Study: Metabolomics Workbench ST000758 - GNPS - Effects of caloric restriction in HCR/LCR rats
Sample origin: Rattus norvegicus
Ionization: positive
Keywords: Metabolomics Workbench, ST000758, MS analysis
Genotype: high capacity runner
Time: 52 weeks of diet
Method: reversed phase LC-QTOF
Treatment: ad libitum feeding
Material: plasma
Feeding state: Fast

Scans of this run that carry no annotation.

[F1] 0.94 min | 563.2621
DOMINANT (over 50%): [563.2617]
MINOR (4 to 15%): [59.0630]
TRACE (up to 4%): [459.1728,441.1790,527.2823,451.1563,399.0146,545.3866,507.2265,501.1357,481.2029,443.1477,147.1121,545.1849,503.1107,503.1360,503.1985,485.1870,207.0530,148.0621,503.2326,483.1801,477.1434,421.2204]

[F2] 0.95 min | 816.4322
DOMINANT (over 50%): [415.2103,474.2861]
MAJOR (15 to 50%): [439.2444,251.1272,385.2049,432.2363,457.2566,402.2248]
MINOR (4 to 15%): [119.0862,397.2015,133.0652,263.1305,261.1107,281.1357,251.1441,402.1920,305.1840,401.1960,438.1859,437.1943]
TRACE (up to 4%): [401.2113,319.1433,581.9394,479.2451,474.1300,473.1502,438.2059,418.2711,312.2063]

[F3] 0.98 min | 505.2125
DOMINANT (over 50%): [449.1475,393.0874]
MAJOR (15 to 50%): [337.0229,423.1502,505.2102]
MINOR (4 to 15%): [408.3419,337.0403,105.0711,365.1759,195.0353,341.1844]
TRACE (up to 4%): [488.2377,111.0426,279.0496]

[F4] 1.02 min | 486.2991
DOMINANT (over 50%): [486.2953]
MAJOR (15 to 50%): [88.1141]
MINOR (4 to 15%): [469.2635,119.0850]
TRACE (up to 4%): [235.0961,102.1285,383.1231,469.1763,173.1313,469.2222,469.3568,387.3198,469.2024,227.0480,135.0825,469.2375,133.0872,59.0624,141.0942,57.0728]

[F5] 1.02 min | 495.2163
DOMINANT (over 50%): [495.2117]
MAJOR (15 to 50%): [184.0726]
MINOR (4 to 15%): [185.0758,435.1608]
TRACE (up to 4%): [477.3079,435.1862,374.9276,437.2045,392.9536,391.0367,361.1032,86.0945]

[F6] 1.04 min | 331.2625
DOMINANT (over 50%): [314.1467,149.0233,91.0550,331.2633,150.0265]
MAJOR (15 to 50%): [92.0579,206.0876,205.0854]
MINOR (4 to 15%): [313.2474,240.0725,277.2177,119.0845,295.2372]
TRACE (up to 4%): [65.0405,169.1000,105.0704,313.2725,147.1169,131.0843,161.1330,133.1000,175.1481,313.1373,219.1441,210.9897,313.1521,91.1024,187.1088,121.0328,66.0467,93.0306]

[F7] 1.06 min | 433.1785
DOMINANT (over 50%): [416.2141]
MAJOR (15 to 50%): [119.0858,120.0892]
MINOR (4 to 15%): [135.0804,136.0821,282.1414,433.1821,351.0937,392.1759,281.1393]
TRACE (up to 4%): [107.0859,391.1661,398.2060,108.0942,133.0601,130.0568,415.2115,414.9469]

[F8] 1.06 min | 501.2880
DOMINANT (over 50%): [501.2904]
MAJOR (15 to 50%): [419.1979,441.1210]
MINOR (4 to 15%): [274.2696,59.0638,441.2633,445.1750,442.2556,133.0981,441.2396,350.2468,133.0658]
TRACE (up to 4%): [119.0869,274.2923,119.0946,88.1131]

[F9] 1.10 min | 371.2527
DOMINANT (over 50%): [371.2548,59.0631]
MAJOR (15 to 50%): [268.2622]
MINOR (4 to 15%): [315.1295,353.2362,185.1353,157.1018,353.2589,119.0842]
TRACE (up to 4%): [354.3606,145.1055,175.0147,129.0594,231.0776,57.0730,185.1250,353.3173,293.1811,267.0676,147.0595]

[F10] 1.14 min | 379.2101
DOMINANT (over 50%): [214.9538]
MAJOR (15 to 50%): [379.2113,274.9797,256.9685,172.9457,257.0025,232.9663,318.9822,196.9440,275.0145]
MINOR (4 to 15%): [258.9561,149.0222,100.1143,276.9571,216.1066,187.1296,179.1219,361.2135,328.2833,133.0647,71.0906]
TRACE (up to 4%): [89.0637,333.3312]

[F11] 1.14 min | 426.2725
DOMINANT (over 50%): [426.2695]
MAJOR (15 to 50%): [391.2115,355.2686,88.1129,264.2681,409.3183]
MINOR (4 to 15%): [158.1044,408.3052,367.2429,88.1218,274.0446]
TRACE (up to 4%): [160.1196,133.0659]

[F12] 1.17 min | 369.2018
DOMINANT (over 50%): [369.2040]
MINOR (4 to 15%): [278.0861,235.0973,119.0825,313.1328,133.0661,352.1576,149.0234,334.2052]
TRACE (up to 4%): [219.1422,313.1595,309.1216,172.9438,103.1274,89.1130,351.2180,334.2929,59.0620,150.0310,57.0730]

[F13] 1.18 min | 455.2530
DOMINANT (over 50%): [455.2538,59.0629]
MAJOR (15 to 50%): [394.2503]
MINOR (4 to 15%): [397.2052,141.0883]
TRACE (up to 4%): [437.2550,59.0864,394.3161]

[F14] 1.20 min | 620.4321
DOMINANT (over 50%): [620.4326,558.2854]
MAJOR (15 to 50%): [502.2594,603.4208,494.3220]
MINOR (4 to 15%): [560.2830,603.3953,540.4341,184.0758,321.2280]
TRACE (up to 4%): [319.1914,455.1897,320.1968,365.1888,603.2690,321.2027,525.2263,521.3586,516.2977,443.2055,104.1056,337.1971,324.0660,590.3072,133.0831,499.2102,457.2395,177.1122]

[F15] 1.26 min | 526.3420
DOMINANT (over 50%): [526.3361]
MAJOR (15 to 50%): [467.2755]
MINOR (4 to 15%): [385.2733,337.2743]
TRACE (up to 4%): [327.1988,423.2539,104.1079,343.2818,508.2777,491.3820,86.0982,287.2558,509.3589,468.3126,133.0830,240.1021,133.1026,131.0112,161.0198]

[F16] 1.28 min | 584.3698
DOMINANT (over 50%): [584.3693]
MAJOR (15 to 50%): [525.2186]
MINOR (4 to 15%): [104.1080,554.3107,184.0709]
TRACE (up to 4%): [524.2236,582.4301,566.3364,125.0028,371.2282,327.2134,482.3216,542.3287,483.3218,567.4138,566.3006,133.0985]

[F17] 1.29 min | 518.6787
DOMINANT (over 50%): [104.1105,184.0768,483.2460,459.2502]
MAJOR (15 to 50%): [502.3362,119.0884,494.3323,476.3167,459.2298]
MINOR (4 to 15%): [457.2373]

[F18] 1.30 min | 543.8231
DOMINANT (over 50%): [184.0734]
MAJOR (15 to 50%): [526.3248,104.1082]
MINOR (4 to 15%): [484.2485,543.8197,124.9998,86.0981]
TRACE (up to 4%): [483.2499,258.1097,166.0623,520.3384]

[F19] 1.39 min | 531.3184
DOMINANT (over 50%): [531.3241,520.3400]
MAJOR (15 to 50%): [483.2443,502.3233,184.0731]
MINOR (4 to 15%): [104.1077,472.2510,496.3357,486.2797]
TRACE (up to 4%): [507.2491,486.3033,146.9837,522.3219,518.3190,321.2355,303.2115,124.9997,492.7762,337.2742,520.3802,390.2874,240.0952,363.1956]

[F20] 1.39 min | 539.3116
DOMINANT (over 50%): [539.3119]
MINOR (4 to 15%): [502.3270,104.1077,455.1856]
TRACE (up to 4%): [319.1954,509.7788,240.0992,337.2733,184.0735,502.2522,499.2136,439.1911,479.1978,473.1969,86.0980,520.3317,443.2474,162.9464,537.5912,537.6205,502.2731,337.2026,526.3292,192.9569,210.9714]

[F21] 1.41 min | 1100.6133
DOMINANT (over 50%): [542.3217,1042.6635,104.1103,1069.6329,558.3120,566.3242]
MAJOR (15 to 50%): [496.3323,554.3862,518.3403,542.3046,520.3313,543.3215,1045.6754,1040.6112,1040.6431,1016.6798,1015.6271,1015.6499,544.3137,544.3423,483.2484,582.3056,558.2851,553.8032,520.3569,518.3113,1088.6406,1087.6956,1042.6495,1038.4838]
MINOR (4 to 15%): [670.3214,571.3521,543.3319,542.3620,522.3404,519.3159]

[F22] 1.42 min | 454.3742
DOMINANT (over 50%): [454.3720,283.1726]
MAJOR (15 to 50%): [437.3512]
MINOR (4 to 15%): [149.0216,133.0880,89.0615,195.1250,239.1507]
TRACE (up to 4%): [177.1058,413.2710,184.0789,57.0780,177.1185]

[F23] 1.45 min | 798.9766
DOMINANT (over 50%): [798.9773]
MINOR (4 to 15%): [104.1065]
TRACE (up to 4%): [551.3111,496.3330,539.3100,313.2781,520.3356,559.3071,558.2983,400.3294,526.3331,184.0715,459.2511,496.3592,518.3132,570.2757,518.3342,535.2933,519.3171,584.2999,566.3384,542.3112,796.4039,767.5002,236.9781,520.3574,527.2995,520.3150]

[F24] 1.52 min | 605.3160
DOMINANT (over 50%): [605.3235,547.3568]
MAJOR (15 to 50%): [184.0726]
MINOR (4 to 15%): [546.3506,425.1496,104.1076,59.0641,534.2855]
TRACE (up to 4%): [588.4092,518.3227,185.0726,515.3099]

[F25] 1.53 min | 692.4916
DOMINANT (over 50%): [518.3190,632.2542,692.4919]
MAJOR (15 to 50%): [184.0736,529.1570,546.3642,534.2960,519.3248,649.4448,459.2479]
MINOR (4 to 15%): [589.1675,675.4854,589.1958,546.3450,460.2399,515.8063,515.3108,104.1118,607.1752,497.3470,572.2527,313.2701,515.3306,496.3355,478.3157,459.2368,674.4382,278.0629]
TRACE (up to 4%): [546.3248,527.4769,177.1134,193.1206]

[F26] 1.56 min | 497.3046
DOMINANT (over 50%): [184.0736,479.3322]
MAJOR (15 to 50%): [185.0765,104.1083]
MINOR (4 to 15%): [125.0005,314.2772,105.1111,495.7503,86.0980]
TRACE (up to 4%): [258.1101,420.2589,313.2728,166.0627]

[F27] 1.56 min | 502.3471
DOMINANT (over 50%): [502.3488]
MAJOR (15 to 50%): [443.2733]
MINOR (4 to 15%): [485.3467]
TRACE (up to 4%): [359.2067,313.2724,104.1078,399.2465,291.2332,161.0195,319.2822,165.0911,133.0865,485.2896,247.2064,121.0644,177.1144,89.0608,131.0087,86.0989]

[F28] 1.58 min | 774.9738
DOMINANT (over 50%): [774.9705]
MAJOR (15 to 50%): [534.3099,518.3250,496.3331]
MINOR (4 to 15%): [536.2981,535.3147,459.2442,519.3148,534.2913,527.3173,184.0707,515.3264,535.2929]
TRACE (up to 4%): [536.3226,497.7802,104.1073,771.7817,59.0658,519.3502,518.3729]

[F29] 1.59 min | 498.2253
DOMINANT (over 50%): [184.0735,480.3341]
MAJOR (15 to 50%): [185.0766,186.0777,104.1079]
MINOR (4 to 15%): [105.1110,125.0002,315.2801,86.0979]
TRACE (up to 4%): [314.2795,421.2562,478.3286,106.1136,479.3361,166.0628]

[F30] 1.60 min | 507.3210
DOMINANT (over 50%): [507.3237]
MAJOR (15 to 50%): [496.3394,459.2463,478.3304]
MINOR (4 to 15%): [184.0731,104.1079,462.2782]
TRACE (up to 4%): [480.2943,498.3224,313.2696,342.1847,490.2339,86.0966,351.1980,240.1051,163.0162,468.7872,195.0550,477.7847,186.0482,300.9641]

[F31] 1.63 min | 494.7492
DOMINANT (over 50%): [184.0766]
MINOR (4 to 15%): [104.1089,476.3018,86.1004,125.0042]

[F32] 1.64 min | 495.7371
DOMINANT (over 50%): [184.0741]
MAJOR (15 to 50%): [478.3284,104.1084]
MINOR (4 to 15%): [125.0008,313.2740,86.0982]
TRACE (up to 4%): [258.1102,419.2550,166.0627]

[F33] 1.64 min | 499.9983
DOMINANT (over 50%): [184.0750,497.3460,496.3377,186.0814,481.3308]
MAJOR (15 to 50%): [185.0776,444.2724,482.3419,443.2731,104.1076,187.0838,479.3402,105.1124]
MINOR (4 to 15%): [106.1142,188.0801,60.0796,315.2762,166.0650,87.1019,261.1139]
TRACE (up to 4%): [86.0978,126.0018,496.3744,399.2584]

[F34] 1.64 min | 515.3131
DOMINANT (over 50%): [515.3139]
MINOR (4 to 15%): [478.3272,104.1085,485.7766]
TRACE (up to 4%): [313.2736,478.2604,431.1878,475.2158,162.9461,419.1885,419.2589,184.0758,240.1012,86.0992,496.3369,316.9475,449.1977,476.7814,513.6617,295.1911,192.9558,296.0574,359.1843,136.9330,272.9256,511.1488]

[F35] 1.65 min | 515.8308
DOMINANT (over 50%): [104.1085,478.3306,479.3320]
MAJOR (15 to 50%): [486.2824,313.2766,431.1840,162.9473,485.7748,184.0734,478.2603,86.0991]
MINOR (4 to 15%): [419.1870,314.2764,240.0993,449.1972,419.2557,432.1916,346.9608,105.1134,479.2628,475.2159,136.9325,316.9519,329.2034,236.9865,180.9572,450.2042,477.2714,476.2094,346.0129,260.9209,497.3415,192.9581,496.3478,479.2768,60.0841]

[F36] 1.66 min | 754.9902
DOMINANT (over 50%): [518.3206,754.9897,496.3389]
MAJOR (15 to 50%): [459.2479]
MINOR (4 to 15%): [478.3297,104.1085,184.0737]
TRACE (up to 4%): [507.3239,313.2756]

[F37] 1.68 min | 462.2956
DOMINANT (over 50%): [462.2983,445.1882]
MAJOR (15 to 50%): [389.1286]
MINOR (4 to 15%): [290.2827,308.2888,444.2934,308.3074,333.0597,335.1767,271.2034,445.2994,388.2490,445.1190,223.0477,341.0209]
TRACE (up to 4%): [427.3013,444.2795,429.0882,445.2590,215.1374,279.1010,429.1135,257.0390,434.1465,185.1363,359.0247,149.0469,73.0467]

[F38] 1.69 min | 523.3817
DOMINANT (over 50%): [184.0729]
MAJOR (15 to 50%): [505.3467,185.0762]
MINOR (4 to 15%): [104.1074,124.9992]
TRACE (up to 4%): [340.2913,105.1107,521.6827,86.0977]

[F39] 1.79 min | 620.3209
DOMINANT (over 50%): [620.3211]
MINOR (4 to 15%): [560.2994,504.2763,184.0722]
TRACE (up to 4%): [104.1079,457.1984,501.2272,321.2087,522.3533,445.2036,475.2129,585.3378,441.2094,162.9454,339.2209,603.3398,504.3384,296.0576,341.3107,236.9878]

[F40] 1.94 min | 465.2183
DOMINANT (over 50%): [235.1480,331.1444]
MAJOR (15 to 50%): [220.1241,465.2122,237.1642]
MINOR (4 to 15%): [119.0857,313.1337,223.1507,281.1094,197.0716,299.1195,225.0642,205.1040,259.0128,236.1508,213.0578,131.0857]
TRACE (up to 4%): [165.0449,319.1967,433.7559,167.0587,234.1404,129.0703,434.2434]
